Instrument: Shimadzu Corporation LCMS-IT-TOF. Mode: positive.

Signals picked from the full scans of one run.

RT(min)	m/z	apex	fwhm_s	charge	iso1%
14.48	321.038	5.0e4	8	-	-
14.60	418.033	4.3e4	6	-	-
14.61	249.966	5.1e4	15	-	-
14.66	200.996	3.3e4	9	-	-
14.70	438.964	6.1e4	12	-	-
14.78	249.246	1.7e4	11	-	-
14.80	178.051	5.0e4	6	-	-
14.80	321.037	3.0e4	7	-	-
14.80	418.023	2.6e4	7	-	-
14.85	520.913	3.5e4	11	-	-
14.91	199.992	8.4e4	20	-	-
14.93	204.967	1.1e5	8	-	-
14.96	524.283	1.1e5	8	-	-
14.98	249.246	1.7e4	11	-	-
15.05	520.912	1.1e5	16	-	-
15.08	423.988	7.3e4	7	-	-
15.16	249.966	4.0e4	12	-	-
15.28	438.976	3.0e4	10	-	-
15.30	321.037	3.0e4	18	-	-
15.51	301.556	3.0e4	10	-	-
15.60	369.138	6.0e4	13	-	-
15.65	199.997	6.0e4	8	-	-
15.68	204.971	9.8e4	26	-	-
15.73	422.986	1.3e5	13	-	-
15.73	199.993	4.0e4	7	-	-
15.73	347.166	3.5e4	10	-	-
15.73	249.958	3.0e4	22	-	-
15.80	423.988	3.0e4	5	-	-
15.81	347.156	3.3e4	9	-	-
15.83	178.051	3.6e4	14	-	-
15.85	249.319	1.7e4	4	-	-
15.88	321.037	2.4e4	11	-	-
15.91	422.986	1.0e5	13	-	-
15.93	249.966	2.6e4	9	-	-
16.11	422.979	1.2e5	5	-	-
16.11	836.584	4.0e4	14	-	-
16.16	249.958	3.3e4	30	-	-
16.25	836.570	5.0e4	6	-	-
16.26	204.972	3.7e4	8	-	-
16.56	199.997	3.7e4	8	-	-
16.56	178.051	3.0e4	21	-	-
16.63	520.904	1.4e5	13	-	-
16.80	776.546	2.3e4	19	-	-
16.85	552.370	1.1e5	6	-	-
16.88	204.966	5.0e4	9	-	-
16.90	154.967	2.0e4	8	-	-
17.06	154.974	2.8e4	7	-	-
17.10	311.168	1.1e5	14	-	-
17.10	838.575	2.6e4	5	-	-
17.11	311.162	3.6e4	13	-	-
17.33	321.172	6.2e4	19	-	-
17.36	204.967	6.8e4	10	-	-
17.36	834.561	2.3e4	5	-	-
17.43	838.575	3.0e4	20	-	-
17.45	776.546	2.7e4	13	-	-
17.46	249.958	3.0e4	8	-	-
17.50	311.162	3.5e4	13	-	-
17.53	772.525	6.3e4	10	-	-
17.55	154.974	3.5e4	10	-	-
17.56	316.948	3.3e4	9	-	-
17.70	204.966	6.9e4	9	-	-
17.76	520.912	1.4e5	5	-	-
17.78	249.958	3.0e4	6	-	-
17.81	154.974	3.0e4	9	-	-
17.83	204.972	4.8e4	10	-	-
17.88	834.561	2.7e4	5	-	-
17.93	309.166	3.6e4	8	-	-
17.93	280.898	2.0e4	8	-	-
17.95	520.902	1.1e5	16	-	-
17.96	204.967	1.1e5	6	-	-
18.00	776.546	4.6e4	5	-	-
18.05	154.974	4.0e4	36	-	-
18.13	772.525	9.0e4	50	-	-
18.16	249.319	2.0e4	10	-	-
18.23	834.561	2.3e4	10	-	-
18.28	837.573	1.0e5	8	-	-
18.33	776.546	2.3e4	11	-	-
18.35	249.319	1.7e4	15	-	-
18.40	773.536	3.3e4	17	-	-
18.45	249.958	5.0e4	8	-	-
18.46	249.319	1.7e4	15	-	-
18.48	384.937	1.3e5	6	-	-
18.50	311.163	6.6e4	12	-	-
18.56	312.170	3.6e4	21	-	-
18.61	837.588	3.3e4	8	-	-
18.63	836.570	1.4e5	11	-	-
18.63	249.958	3.3e4	5	-	-
18.65	249.319	2.0e4	18	-	-
18.66	204.973	4.3e4	11	-	-
18.71	212.911	4.6e4	8	-	-
18.80	452.918	2.0e4	8	-	-
18.81	204.967	8.5e4	7	-	-
18.90	311.163	1.0e5	8	-	-
18.95	249.958	3.0e4	14	-	-
18.98	280.892	1.0e5	7	-	-
18.98	836.599	4.0e4	7	-	-
19.00	212.909	1.1e5	15	-	-
19.01	369.170	1.0e5	10	-	-
19.03	204.967	7.2e4	5	-	-
19.13	836.584	2.8e4	8	-	-
